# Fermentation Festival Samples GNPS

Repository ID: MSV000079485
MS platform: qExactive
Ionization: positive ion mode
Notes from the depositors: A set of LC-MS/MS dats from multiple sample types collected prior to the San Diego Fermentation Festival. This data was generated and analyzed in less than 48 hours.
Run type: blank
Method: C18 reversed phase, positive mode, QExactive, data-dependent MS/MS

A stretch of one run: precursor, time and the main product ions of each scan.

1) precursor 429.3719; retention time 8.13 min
105.0707 5
107.0858 5
109.1015 18
111.1173 6
119.0855 7
121.1014 18
133.1009 7
135.1170 7
157.1006 7
159.1165 15
163.1477 6
175.1114 15
185.1328 6
189.1276 5
271.2047 6
393.3523 35
411.3612 45
429.3722 100

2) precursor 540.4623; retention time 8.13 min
105.0705 6
107.0859 6
109.0651 30
119.0853 12
121.1014 10
135.1165 6
139.0754 13
145.1009 23
147.0803 5
151.0752 100
161.1321 9
163.1116 39
165.0910 6
175.0754 11
179.1431 8
181.1216 8
193.0861 12
221.1531 9

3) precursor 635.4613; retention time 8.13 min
211.0939 100
617.4532 98
635.4649 21

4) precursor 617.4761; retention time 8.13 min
207.0983 3
211.0939 26
221.1139 8
249.1087 2
315.1551 5
319.2234 35
321.2383 12
333.1667 100
335.2182 4
337.2330 11

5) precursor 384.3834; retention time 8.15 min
100.0761 33
107.0857 32
109.1012 70
111.0806 36
111.1172 100
114.0913 38
121.0651 16
121.1013 64
123.1168 16
125.0963 33
125.1326 35
135.1170 66
149.1323 53
163.1477 33
331.3356 16
349.3446 13
366.3728 64
384.3823 29

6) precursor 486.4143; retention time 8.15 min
109.1013 13
111.1169 3
113.0601 3
115.0759 9
123.1169 10
125.0597 100
125.1329 3
137.1324 4
143.0703 56
179.9521 3
219.0629 4
220.0662 4
302.1262 3
483.2192 3

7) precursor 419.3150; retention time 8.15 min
125.0596 2
141.0545 6
149.0232 46
153.0545 100

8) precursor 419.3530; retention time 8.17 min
141.0545 5
149.0231 35
153.0544 100
419.3473 23

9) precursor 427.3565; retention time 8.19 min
107.0857 20
109.1014 34
111.1172 19
119.0856 20
121.1010 25
123.0806 20
123.1169 21
135.1167 24
137.1326 18
145.1012 26
147.1162 19
149.1324 20
151.0752 34
173.0959 56
175.1115 25
269.1886 19
409.3449 91
427.3560 100

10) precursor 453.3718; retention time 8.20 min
107.0858 32
109.0650 11
109.1013 63
121.1012 28
123.1169 51
135.1169 28
137.1324 100
149.1328 13
159.1172 11
187.1474 23
201.1632 14
203.1789 32
213.1632 12
215.1794 11
241.1957 13
243.2105 31
393.3517 50
453.3721 29

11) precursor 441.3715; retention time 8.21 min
107.0857 36
109.1014 69
119.0858 22
121.1012 53
123.1168 57
133.1011 35
135.1169 38
137.1325 30
147.1167 22
149.1323 28
161.1324 26
175.1480 19
231.2103 21
245.2263 34
257.2262 22
271.2417 26
303.2324 20
441.3723 100

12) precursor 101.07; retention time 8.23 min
101.0348 5
101.0713 100
101.0792 21
101.1078 4
101.1158 3

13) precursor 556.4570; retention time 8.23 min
101.0599 10
107.0857 4
109.1017 11
121.1015 10
125.0597 8
129.0545 6
131.0855 4
145.1010 6
149.0960 18
163.1113 14
167.1067 21
181.1219 6
191.1063 28
197.1171 4
209.1170 100
227.1275 3
521.4196 23
556.4614 6

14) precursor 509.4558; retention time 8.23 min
105.0701 28
107.0860 32
109.1013 100
111.0807 24
111.1169 59
119.0858 54
121.1014 45
123.1167 55
133.1010 67
135.1171 38
137.1322 32
147.1167 63
149.1321 28
151.1115 27
161.1321 47
165.1272 29
175.1482 39
245.2258 31

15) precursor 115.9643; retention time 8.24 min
115.9643 31
116.0709 23
116.1071 51
116.1434 100

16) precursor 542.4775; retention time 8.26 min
109.1013 17
121.1014 11
123.1169 18
127.1117 5
135.1166 12
137.1324 6
141.1272 17
149.1323 5
153.1273 15
169.1221 25
169.1586 14
183.1378 100
227.1998 9
233.2259 12
243.2111 9
251.2367 34
261.2209 15
279.2314 71

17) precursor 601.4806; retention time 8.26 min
303.2283 9
317.1340 3
317.1719 100
320.2257 3
321.2395 53
396.3713 7

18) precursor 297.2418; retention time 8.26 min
107.0858 16
109.1014 56
111.1167 6
121.1012 21
123.1171 21
125.0959 5
135.1168 20
141.1272 5
149.1323 5
151.1482 6
153.1270 30
169.1224 26
169.1584 21
183.1378 100
251.2370 20
256.2624 5
261.2204 6
279.2314 15

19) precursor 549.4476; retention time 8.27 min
133.9146 1
195.0992 1
199.1690 15
200.1725 11
319.2244 3
320.2283 4
321.2394 22
340.7951 1
347.8762 1
498.5227 1
549.4506 100

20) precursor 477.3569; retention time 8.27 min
105.0338 56
109.1014 5
123.1168 3
137.1319 2
149.0595 9
163.0751 100
239.2372 2
253.0419 3
297.2783 81
309.1045 3
311.2941 8

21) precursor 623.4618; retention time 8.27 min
109.1012 2
159.1163 3
161.1321 2
211.0937 100
395.3665 15
411.3577 5
451.3495 2
623.4577 73

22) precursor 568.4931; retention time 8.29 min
109.1014 18
110.0969 10
111.0806 8
119.0859 7
121.0650 19
125.0960 7
126.0914 29
133.0855 7
138.0912 100
139.0751 20
153.1275 7
156.1020 70
174.1124 22
183.1381 9
277.2136 5
279.2322 6
550.4833 68
568.4931 56

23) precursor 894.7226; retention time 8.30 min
107.0859 5
109.1012 12
111.1174 3
117.0909 5
121.1013 5
123.1174 4
133.0856 20
133.1015 4
147.1164 5
161.1317 3
177.1118 4
179.1786 3
245.2259 4
289.2523 5
307.2623 100
309.2768 4
324.2617 4
351.2882 3

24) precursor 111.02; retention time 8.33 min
102.9566 68
106.0147 100

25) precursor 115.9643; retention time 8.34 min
100.0832 24
115.9644 100

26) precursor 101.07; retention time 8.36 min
101.0348 25
101.0713 100
101.1077 14

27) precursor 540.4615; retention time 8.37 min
101.0600 45
105.0702 16
111.0805 3
113.0599 44
119.0856 9
121.1012 3
125.0596 6
129.0545 25
133.1012 70
137.0959 3
147.1167 31
151.1118 19
157.1011 20
165.1276 16
175.1116 89
193.1221 100
211.1324 52
227.2005 6

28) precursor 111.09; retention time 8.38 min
102.9565 2
106.0147 1
111.0918 100

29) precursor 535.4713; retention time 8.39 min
107.0862 48
109.1014 84
119.0860 18
121.1015 47
123.1174 33
127.1115 100
131.0860 10
135.1168 64
137.1324 18
147.1171 11
149.1330 39
163.1119 18
169.1014 11
169.1216 11
233.2264 18
261.2215 40
279.2311 60
517.4620 52

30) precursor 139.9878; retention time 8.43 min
116.9721 100
122.0714 22
123.0918 4
126.9679 2
139.9879 3

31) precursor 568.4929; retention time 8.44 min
105.0705 14
107.0858 17
109.0650 35
109.1015 17
119.0856 16
121.1013 21
135.1167 24
139.0751 12
139.1116 11
145.1006 26
151.0752 100
151.1117 13
153.1271 12
161.1323 17
163.1115 59
179.1433 15
277.2161 35
295.2256 31

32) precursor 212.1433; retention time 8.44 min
113.9359 6
120.0807 7
171.0992 7
172.1543 5
181.1008 21
197.1318 9
212.1431 100

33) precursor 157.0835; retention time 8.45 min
115.9643 100
133.9744 23
138.8511 3
139.1119 3
157.0839 62

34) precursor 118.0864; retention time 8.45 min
100.1124 15
118.0864 100

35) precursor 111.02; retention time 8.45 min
110.0715 4
111.0442 2
111.0565 2
111.0676 5
111.0919 100

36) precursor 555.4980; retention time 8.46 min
107.0858 36
109.1014 72
111.1171 72
119.0857 37
121.1016 39
123.1169 68
133.1012 64
135.1168 32
141.1273 100
147.1167 47
149.1324 34
151.1116 35
161.1322 48
163.1479 32
165.1274 33
245.2261 86
253.2524 34
263.2366 66

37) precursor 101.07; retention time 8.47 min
101.0349 40
101.0714 100
101.1077 32

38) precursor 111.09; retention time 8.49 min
102.9568 1
111.0919 100

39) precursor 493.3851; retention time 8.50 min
269.1355 20
381.2604 93
493.3853 100

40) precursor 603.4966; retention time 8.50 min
109.1020 2
195.9963 1
227.2009 19
319.1879 39
319.2252 2
321.2388 32
557.5048 8
603.4977 100

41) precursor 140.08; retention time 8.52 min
116.9721 100
122.0714 35
123.0550 3
123.0919 5
140.0817 50

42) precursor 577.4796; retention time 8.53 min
227.2003 17
228.2038 13
303.2287 1
319.2235 2
320.2276 3
321.2393 21
577.4789 100

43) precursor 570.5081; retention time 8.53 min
107.0858 5
109.1014 10
121.1012 9
123.1169 9
125.0961 3
135.1168 9
137.1324 5
141.1272 15
149.1321 3
153.1272 15
169.1221 6
169.1584 10
183.1378 100
233.2261 9
243.2102 7
251.2365 32
261.2208 15
279.2313 64

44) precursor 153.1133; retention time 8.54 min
107.0858 6
109.0763 2
109.1015 5
110.0715 32
111.0800 12
111.0918 29
112.0871 100
117.9596 4
126.1027 3
135.1168 7
136.0868 27
153.1134 95

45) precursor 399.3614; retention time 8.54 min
107.0858 9
109.0651 100
109.1014 23
121.1012 10
123.0806 20
123.1167 11
135.1168 15
149.1326 17
159.1168 12
163.1119 11
163.1479 21
177.1271 30
191.1800 10
241.1947 12
303.3044 22
341.3199 9
381.3509 35
399.3600 100

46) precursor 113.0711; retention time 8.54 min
110.9806 5
113.0712 100

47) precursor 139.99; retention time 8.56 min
116.9721 100
122.0713 36
123.0554 4
123.0919 8
139.9876 3

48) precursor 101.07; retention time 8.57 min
101.0348 47
101.0713 100
101.1076 37

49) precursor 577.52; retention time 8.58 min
227.2002 100
228.2036 68
319.2241 2
320.2275 5
321.2392 28

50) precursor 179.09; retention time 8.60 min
110.0716 3
120.0556 3
136.0858 2
137.0821 100
138.1022 6
161.0819 3
162.1023 4
179.0927 21

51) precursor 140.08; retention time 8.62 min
111.0920 3
116.9720 100
122.0713 39
123.0553 3
123.0917 13
140.0817 60

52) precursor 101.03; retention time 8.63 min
101.0349 74
101.0713 100
101.1077 36

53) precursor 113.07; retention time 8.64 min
113.0598 12
113.0713 49
113.0837 11
113.0904 73
113.1075 100

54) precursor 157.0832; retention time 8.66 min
111.0746 7
111.0918 4
114.1023 6
115.9642 100
121.1009 4
133.9742 16
139.1116 6
140.1179 4
157.0841 34

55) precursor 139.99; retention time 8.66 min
111.0917 3
116.9721 100
122.0713 42
123.0555 5
123.0917 14
139.9878 4

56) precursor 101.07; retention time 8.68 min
101.0349 66
101.0714 100
101.0793 16
101.1077 43

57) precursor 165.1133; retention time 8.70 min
107.0606 11
109.0765 6
110.0717 3
111.0795 6
111.0916 11
119.0855 5
122.0714 21
123.0666 8
123.0795 3
123.0916 14
124.0508 6
124.0870 68
125.0949 10
137.0595 3
137.0960 8
138.1022 14
148.0867 36
165.1136 100

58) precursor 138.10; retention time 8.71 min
111.0549 1
111.0921 8
120.0556 2
121.0763 28
138.1025 100

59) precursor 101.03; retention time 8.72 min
101.0349 76
101.0713 100
101.1077 43

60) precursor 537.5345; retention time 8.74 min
281.2947 23
282.2788 100
299.3051 12
300.0618 3

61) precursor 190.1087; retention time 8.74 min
108.0560 10
109.0764 39
110.0716 85
111.0793 34
112.0872 35
119.0495 7
124.0870 24
134.0709 29
149.0823 16
150.0775 7
150.1022 39
151.0982 100
152.1056 42
165.1136 10
175.0975 66

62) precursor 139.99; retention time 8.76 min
116.9721 100
122.0714 48
123.0553 4
123.0917 13
139.9873 3

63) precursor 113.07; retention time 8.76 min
109.9956 4
111.0915 6
113.0713 100

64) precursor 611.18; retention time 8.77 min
133.0854 17
149.0445 10
167.0553 30
168.0563 8
239.0944 51
240.0950 27
268.9781 9
283.2627 100
285.0092 66
286.0098 52
299.0613 44
300.0618 36
345.9762 10
355.0690 67
356.0699 89
401.9832 8
418.9926 12
419.9945 24

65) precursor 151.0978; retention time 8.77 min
107.0858 7
109.0651 4
109.0763 9
110.0716 51
111.0793 66
113.9640 2
123.0795 3
124.0870 15
133.1008 2
134.0712 11
151.0977 100

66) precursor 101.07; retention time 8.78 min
101.0350 69
101.0714 100
101.1077 48

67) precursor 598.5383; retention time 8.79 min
107.0860 5
109.1013 15
121.1016 16
123.1166 12
135.1167 13
141.1271 14
149.1322 4
151.1484 4
153.1270 19
169.1586 13
183.1378 100
192.0992 3
233.2261 16
243.2097 7
251.2371 31
261.2214 19
279.2315 80
592.4291 4

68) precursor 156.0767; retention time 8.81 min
110.0716 100
111.0919 3
112.0874 4
114.0664 24
114.9596 3
115.0498 3
138.1018 4
139.0742 40
139.1227 3
156.0782 13

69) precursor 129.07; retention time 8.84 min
101.0712 2
111.0804 4
111.0921 8
112.0952 100

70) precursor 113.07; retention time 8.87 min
105.8617 4
113.0712 100

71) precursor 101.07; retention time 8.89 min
101.0349 63
101.0713 100
101.1076 39

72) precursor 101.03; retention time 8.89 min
101.0349 81
101.0713 100
101.1076 35

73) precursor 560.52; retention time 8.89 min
255.2313 100
543.4091 12
560.5209 14

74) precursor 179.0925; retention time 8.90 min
110.0717 3
120.0556 4
136.0868 4
137.0821 100
138.1023 6
162.1022 4
179.0926 20
